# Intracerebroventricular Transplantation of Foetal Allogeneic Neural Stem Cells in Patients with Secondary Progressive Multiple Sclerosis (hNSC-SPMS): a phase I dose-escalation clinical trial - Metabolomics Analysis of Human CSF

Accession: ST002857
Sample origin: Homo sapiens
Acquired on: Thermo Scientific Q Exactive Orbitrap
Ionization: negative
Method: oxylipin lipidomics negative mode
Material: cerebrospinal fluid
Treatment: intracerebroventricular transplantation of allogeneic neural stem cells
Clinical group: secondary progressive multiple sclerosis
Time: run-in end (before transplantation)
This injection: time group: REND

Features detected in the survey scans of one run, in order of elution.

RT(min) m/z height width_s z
0.63 342.9134 2.4e5 2 -
0.63 660.6621 2.3e5 2 -
0.63 282.9579 2.2e5 2 -
0.63 714.6272 2.1e5 2 -
0.63 400.8719 2.0e5 1 -
0.63 214.9700 2.0e5 2 -
0.63 292.8528 1.9e5 2 -
0.63 654.6718 1.9e5 2 -
0.63 208.9049 1.9e5 4 -
0.63 164.9085 1.8e5 3 -
0.63 594.6716 1.8e5 2 -
0.63 544.7447 1.7e5 1 -
0.63 270.9801 1.5e5 2 -
0.63 632.7068 1.5e5 2 -
0.63 652.6301 1.5e5 2 -
0.63 576.7450 1.5e5 1 -
0.63 315.0185 1.4e5 2 -
0.63 634.7038 1.3e5 2 -
0.63 350.7765 1.3e5 2 -
0.64 274.9263 2.5e5 4 -
0.64 266.8642 2.4e5 3 -
0.64 704.5990 2.4e5 2 -
0.64 408.7699 2.4e5 6 -
0.64 708.5921 2.4e5 2 -
0.64 756.5228 2.2e5 3 -
0.64 213.0487 2.2e5 3 -
0.64 624.6749 2.2e5 7 -
0.64 398.8750 2.1e5 2 -
0.64 324.8228 2.1e5 5 -
0.64 644.6424 2.1e5 2 -
0.64 606.6513 1.8e5 2 -
0.64 516.7895 1.7e5 2 -
0.64 350.8112 1.7e5 3 -
0.64 700.5592 1.7e5 7 -
0.64 480.7043 1.6e5 3 -
0.64 392.8406 1.5e5 3 -
0.64 682.6327 1.5e5 2 -
0.64 764.5550 1.5e5 2 -
0.64 774.5822 1.5e5 1 -
0.64 598.6203 1.5e5 3 -
0.64 180.0586 1.5e5 2 -
0.64 262.9606 1.4e5 1 -
0.64 518.7864 1.3e5 1 -
0.64 536.7121 1.3e5 1 -
0.64 514.7926 1.2e5 1 -
0.64 488.7354 9.9e4 1 -
0.64 694.5707 3.1e5 3 -
0.64 596.6222 2.8e5 3 -
0.64 260.9635 2.8e5 3 -
0.64 642.6013 2.7e5 5 -
0.64 448.8019 2.6e5 7 -
0.64 526.6839 2.6e5 3 -
0.64 536.6660 2.5e5 4 -
0.64 566.7163 2.3e5 7 -
0.64 594.6247 2.1e5 4 -
0.64 257.0754 1.9e5 2 -
0.64 458.8307 1.7e5 1 -
0.64 478.7063 1.6e5 2 -
0.64 766.5505 1.3e5 2 -
0.65 634.6130 2.7e5 7 -
0.65 292.8067 2.2e5 7 -
0.65 633.5936 2.2e5 2 -
0.65 754.5257 2.1e5 3 -
0.65 600.5977 2.0e5 4 -
0.65 120.9535 2.0e5 5 -
0.65 538.6626 1.7e5 2 -
0.65 322.8257 1.6e5 5 -
0.65 468.7254 1.6e5 3 -
0.65 586.6402 1.4e5 2 -
0.65 294.8036 2.8e5 7 -
0.65 252.9013 1.9e5 4 -
0.65 316.7910 1.9e5 6 -
0.65 254.8984 1.6e5 4 -
0.65 642.5564 1.3e5 3 -
0.65 249.0132 1.2e5 2 -
0.66 744.4986 3.2e5 6 -
0.66 518.6521 2.7e5 5 -
0.66 658.5562 2.3e5 4 -
0.66 269.2609 2.3e5 3 -
0.66 556.7630 2.2e5 5 -
0.66 622.5658 1.9e5 5 -
0.66 663.5716 1.8e5 2 -
0.66 296.8008 1.7e5 6 -
0.66 466.6818 1.6e5 3 -
0.66 215.3614 1.6e5 3 -
0.67 625.5612 3.2e5 4 -
0.67 681.5244 3.0e5 4 -
0.67 596.5821 2.6e5 5 -
0.67 655.5394 2.5e5 3 -
0.67 683.5202 2.3e5 5 -
0.67 692.5273 2.3e5 5 -
0.67 262.9762 2.3e5 7 -
0.67 472.6732 2.3e5 5 -
0.67 770.4610 2.2e5 3 -
0.67 748.4912 2.1e5 5 -
0.67 400.7380 2.0e5 5 -
0.67 711.5015 1.7e5 3 -
0.67 646.5523 1.7e5 3 -
0.67 742.5001 1.2e5 2 -
0.67 595.5834 3.1e5 4 -
0.67 530.6314 3.0e5 4 -
0.67 110.9247 2.7e5 5 -
0.67 314.7942 2.6e5 5 -
0.67 634.5691 2.2e5 5 -
0.67 614.7223 2.2e5 6 -
0.67 112.9218 2.1e5 5 -
0.67 644.5532 1.7e5 5 -
0.67 392.7066 1.7e5 3 -
0.67 744.4493 1.5e5 3 -
0.68 654.5408 3.0e5 4 -
0.68 246.8062 2.9e5 4 -
0.68 464.6419 2.4e5 5 -
0.68 741.4805 2.3e5 4 -
0.68 657.5583 2.3e5 5 -
0.68 742.4513 2.2e5 4 -
0.68 627.5359 2.1e5 4 -
0.68 412.7179 1.9e5 3 -
0.68 704.5108 1.8e5 2 -
0.68 712.4999 1.7e5 3 -
0.68 719.1498 1.6e5 4 -
0.68 599.5993 1.5e5 5 -
0.68 651.5227 3.2e5 4 1
0.68 260.9791 3.1e5 5 -
0.68 652.5443 3.1e5 4 -
0.68 670.6846 2.4e5 8 -
0.68 657.5135 2.3e5 3 -
0.68 108.9006 2.1e5 5 -
0.68 550.7720 1.9e5 5 -
0.68 590.5891 1.7e5 4 -
0.68 352.7623 1.7e5 3 -
0.68 244.8093 1.6e5 3 -
0.68 648.1286 1.6e5 9 -
0.68 258.8323 1.6e5 3 -
0.68 629.5328 1.5e5 1 -
0.68 524.6407 1.5e5 3 -
0.68 728.6437 1.4e5 9 -
0.68 597.5809 1.4e5 3 -
0.68 224.8189 1.4e5 2 -
0.68 582.5996 1.4e5 4 -
0.69 492.8135 2.8e5 6 -
0.69 256.8352 2.7e5 5 -
0.69 404.6863 2.7e5 5 -
0.69 632.5288 2.4e5 4 -
0.69 593.5862 2.3e5 4 -
0.69 707.4850 2.3e5 6 -
0.69 672.5146 2.2e5 6 -
0.69 763.4465 2.2e5 5 -
0.69 598.5563 1.9e5 3 -
0.69 702.5111 1.8e5 5 -
0.69 312.7969 1.7e5 3 -
0.69 743.4507 1.7e5 2 -
0.69 630.5337 1.7e5 4 -
0.69 247.0307 1.6e5 5 -
0.69 219.0334 1.6e5 6 -
0.69 524.5978 1.5e5 2 -
0.69 624.7368 1.4e5 5 -
0.69 775.4263 1.3e5 3 -
0.69 596.5588 1.2e5 3 -
0.69 612.7248 3.2e5 7 -
0.69 275.0539 3.2e5 9 -
0.69 144.9662 2.9e5 5 -
0.69 340.7365 2.8e5 4 -
0.69 110.8976 2.4e5 3 -
0.69 510.6227 2.3e5 5 -
0.69 248.9782 2.2e5 4 -
0.69 304.7651 2.1e5 4 -
0.69 651.5463 2.1e5 4 -
0.69 226.8157 2.0e5 5 -
0.69 346.7277 2.0e5 3 -
0.69 254.8380 1.9e5 5 -
0.69 248.8034 1.7e5 3 -
0.69 597.5575 1.6e5 5 -
0.69 196.9620 1.5e5 2 -
0.70 692.4821 3.2e5 5 -
0.70 194.9724 2.7e5 6 -
0.70 456.6543 2.7e5 4 -
0.70 638.5181 2.7e5 5 -
0.70 708.4818 2.3e5 4 -
0.70 690.4853 2.1e5 4 -
0.70 423.0737 2.1e5 6 -
0.70 645.5323 1.6e5 2 -
0.70 698.4732 1.6e5 2 -
0.70 410.7208 1.5e5 5 -
0.70 222.9987 1.5e5 7 -
0.70 640.5152 1.3e5 2 -
0.70 746.4483 1.2e5 3 -
0.70 795.4213 3.2e5 5 -
0.70 793.4250 3.0e5 4 -
0.70 612.6491 3.0e5 6 -
0.70 186.9407 2.9e5 4 -
0.70 436.7759 2.9e5 3 -
0.70 144.9537 2.8e5 3 -
0.70 594.5850 2.8e5 4 -
0.70 514.6132 2.8e5 4 -
0.70 582.5565 2.7e5 4 -
0.70 624.5838 2.6e5 6 -
0.70 616.6429 2.6e5 6 -
0.70 672.6047 2.3e5 6 -
0.70 187.0371 2.3e5 6 -
0.70 494.7345 2.3e5 4 -
0.70 622.6781 2.2e5 7 -
0.70 380.8904 2.1e5 7 -
0.70 674.6007 2.1e5 5 -
0.70 306.7623 2.0e5 3 -
0.70 705.4882 2.0e5 4 -
0.70 655.5167 1.9e5 3 -
0.70 752.4374 1.9e5 2 -
0.70 706.4856 1.9e5 4 -
0.70 732.5589 1.9e5 5 -
0.70 398.6948 1.9e5 2 -
0.70 658.5116 1.8e5 6 -
0.70 587.5738 1.7e5 5 -
0.70 686.4928 1.7e5 6 -
0.70 247.0436 1.6e5 3 -
0.70 408.8588 1.6e5 3 -
0.70 185.9806 1.6e5 7 -
0.70 410.8564 1.5e5 4 -
0.70 670.6076 1.4e5 5 -
0.70 568.7120 1.2e5 3 -
0.71 192.0224 3.2e5 9 -
0.71 646.5280 3.1e5 4 -
0.71 162.9947 3.1e5 4 -
0.71 764.4439 3.0e5 4 -
0.71 767.4389 2.8e5 5 1
0.71 628.5369 2.7e5 4 -
0.71 500.7256 2.4e5 5 -
0.71 508.7575 2.1e5 7 -
0.71 279.0390 2.1e5 7 -
0.71 552.6935 2.0e5 4 -
0.71 382.1002 1.7e5 3 -
0.71 672.6807 1.7e5 6 -
0.71 561.5894 1.7e5 6 -
0.71 238.9991 1.6e5 3 -
0.71 224.9793 1.6e5 4 -
0.71 734.5562 1.5e5 2 -
0.71 504.7638 1.5e5 7 -
0.71 388.8462 2.9e5 7 -
0.71 187.0412 2.1e5 1 -
0.71 730.5631 1.9e5 6 -
0.71 283.1035 1.9e5 4 -
0.71 115.0387 1.8e5 6 -
0.71 446.8050 1.7e5 6 -
0.71 336.8714 1.6e5 4 -
0.71 162.9769 1.6e5 1 -
0.71 618.6395 1.5e5 4 -
0.71 146.0448 1.2e5 3 -
0.72 229.0689 3.2e5 1 -
0.72 142.9975 2.8e5 5 -
0.72 392.8412 1.7e5 2 -
0.72 257.0753 1.6e5 3 -
0.72 450.7993 1.5e5 7 -
0.72 124.0504 1.3e5 5 -
0.72 334.8827 1.3e5 2 -
0.72 708.5928 1.2e5 2 -
0.72 243.0620 3.2e5 8 -
0.72 354.8490 2.4e5 3 -
0.72 412.8075 2.0e5 2 -
0.72 297.1192 1.9e5 2 -
0.72 177.0105 1.9e5 2 -
0.72 120.0554 1.9e5 5 -
0.72 416.8017 1.6e5 1 -
0.72 132.0555 1.4e5 3 -
0.72 171.0265 1.3e5 2 -
0.72 516.7887 1.3e5 1 -
0.72 656.6682 1.1e5 1 -
0.73 298.8873 2.8e5 2 -
0.73 356.8459 2.5e5 2 -
0.73 151.0600 2.1e5 2 -
0.73 528.7246 2.1e5 3 -
0.73 592.6745 1.9e5 3 -
0.73 586.6832 1.7e5 3 -
0.73 149.0444 1.5e5 7 -
0.73 340.9163 1.5e5 2 -
0.73 294.8149 1.5e5 8 -
0.73 706.5955 1.5e5 2 -
0.73 540.7512 1.5e5 1 -
0.73 534.7157 1.3e5 2 -
0.73 726.6458 1.3e5 3 -
0.73 256.0595 1.1e5 4 -
0.73 151.0250 2.0e5 8 -
0.73 150.0662 2.0e5 6 -
0.73 219.0449 2.0e5 7 -
0.73 238.9313 1.9e5 2 -
0.73 131.0335 1.7e5 4 -
0.73 100.9322 1.3e5 3 -
0.73 130.9429 1.1e5 3 -
0.73 752.4380 9.0e4 4 -
0.74 130.0398 2.4e5 5 -
0.74 207.0504 1.4e5 7 -
0.74 176.8998 1.1e5 5 -
0.75 197.0216 3.2e5 7 -
0.75 791.4655 1.1e5 5 -
0.75 248.8034 1.0e5 5 -
0.75 652.5214 8.7e4 2 -
0.75 501.6342 8.5e4 3 -
0.75 148.0505 1.5e5 3 -
0.75 744.4522 1.2e5 2 -
0.75 787.4704 1.1e5 3 -
0.75 797.4190 1.0e5 1 -
0.75 593.5647 9.9e4 1 -
0.75 750.4409 7.3e4 3 -
0.76 154.0611 2.4e5 15 -
0.76 166.8341 1.7e5 3 -
0.76 215.3615 1.6e5 4 -
0.76 115.9194 1.3e5 6 -
0.76 789.4680 1.2e5 3 -
0.76 410.7317 6.6e4 4 -
0.76 201.0341 1.9e5 4 -
0.76 241.0118 1.6e5 6 -
0.76 343.8916 9.7e4 2 -
0.76 183.0151 7.5e4 4 -
0.76 193.0233 5.8e4 2 -
0.77 341.8946 3.2e5 2 -
0.77 257.8191 3.0e5 2 -
0.77 255.8221 2.9e5 2 -
0.77 170.8323 2.5e5 3 -
0.77 228.9931 2.3e5 4 -
0.77 253.8428 2.2e5 1 -
0.77 255.8398 1.7e5 1 -
0.77 168.8353 1.4e5 3 -
0.77 172.8292 1.4e5 2 -
0.77 267.9443 1.2e5 3 -
0.77 219.8450 1.0e5 7 -
0.77 259.8162 9.3e4 2 -
0.77 180.0658 9.1e4 6 -
0.77 307.9151 8.7e4 2 -
0.77 564.7812 8.6e4 3 -
0.77 221.8421 8.6e4 7 -
0.77 259.0225 7.8e4 4 -
0.77 566.7784 7.2e4 2 -
0.77 243.9310 6.5e4 4 -
0.77 368.8614 5.2e4 4 -
0.77 306.7623 9.4e4 5 -
0.77 136.0320 7.9e4 4 -
0.77 180.8588 6.8e4 5 -
0.77 649.1271 6.6e4 4 -
0.77 436.6596 5.6e4 3 -
0.78 196.0960 3.0e5 4 -
0.78 148.8627 1.4e5 5 -
0.78 260.7869 1.4e5 4 -
0.78 137.8906 9.3e4 3 -
0.78 355.8925 8.3e4 4 -
0.78 322.7396 6.4e4 4 -
0.78 438.6566 5.4e4 3 -
0.78 496.6156 5.2e4 3 -
0.78 177.8591 4.7e4 5 -
0.78 378.7010 4.0e4 3 -
0.78 135.8936 3.0e5 3 -
0.78 195.5234 2.9e5 3 -
0.78 195.0504 2.9e5 12 -
0.78 250.9543 2.6e5 4 -
0.78 157.8617 2.2e5 3 -
0.78 154.8677 2.2e5 3 -
0.78 199.5084 1.7e5 3 -
0.78 232.9880 1.6e5 6 -
0.78 264.7810 1.5e5 4 -
0.78 156.8647 1.5e5 2 -
0.78 320.7426 8.3e4 4 -
0.78 644.6884 7.6e4 4 -
0.78 642.6915 7.3e4 4 -
0.78 612.5327 6.5e4 2 -
0.78 178.8577 6.5e4 4 -
0.78 554.5734 6.0e4 3 -
0.78 412.7291 5.5e4 2 -
0.78 163.0238 4.5e4 4 -
0.79 262.7840 2.1e5 5 -
0.79 132.8990 1.4e5 3 -
0.79 526.7736 1.1e5 5 -
0.79 252.9513 1.0e5 4 -
0.79 151.8730 9.5e4 2 -
0.79 212.0202 7.5e4 5 -
0.79 346.7277 7.1e4 4 -
0.79 527.7051 6.9e4 3 -
0.79 118.8984 6.1e4 3 -
0.79 760.6060 5.3e4 3 -
0.79 318.7455 5.0e4 3 -
0.79 646.6856 5.0e4 3 -
0.79 177.8360 4.4e4 2 -
0.79 176.8357 3.1e5 3 -
0.79 167.8333 2.7e5 7 -
0.79 290.0882 9.3e4 4 -
0.79 398.6950 7.7e4 4 -
0.79 523.7111 7.6e4 3 -
0.79 524.7766 7.6e4 4 -
0.79 118.9256 7.3e4 5 -
0.79 702.6473 6.4e4 3 -
0.79 583.6677 5.5e4 4 -
0.79 308.7594 5.4e4 4 -
0.79 108.9006 5.4e4 5 -
0.79 700.6507 5.3e4 3 -
0.79 582.7351 5.3e4 3 -
0.79 366.8641 5.3e4 3 -
0.79 178.8329 4.4e4 2 -
0.79 341.7106 3.1e4 3 -
0.80 158.8457 3.1e5 4 -
0.80 117.9274 2.2e5 5 -
0.80 166.8351 1.6e5 5 -
0.80 171.0055 1.3e5 7 -
0.80 175.8388 1.2e5 2 -
0.80 173.8418 1.2e5 2 -
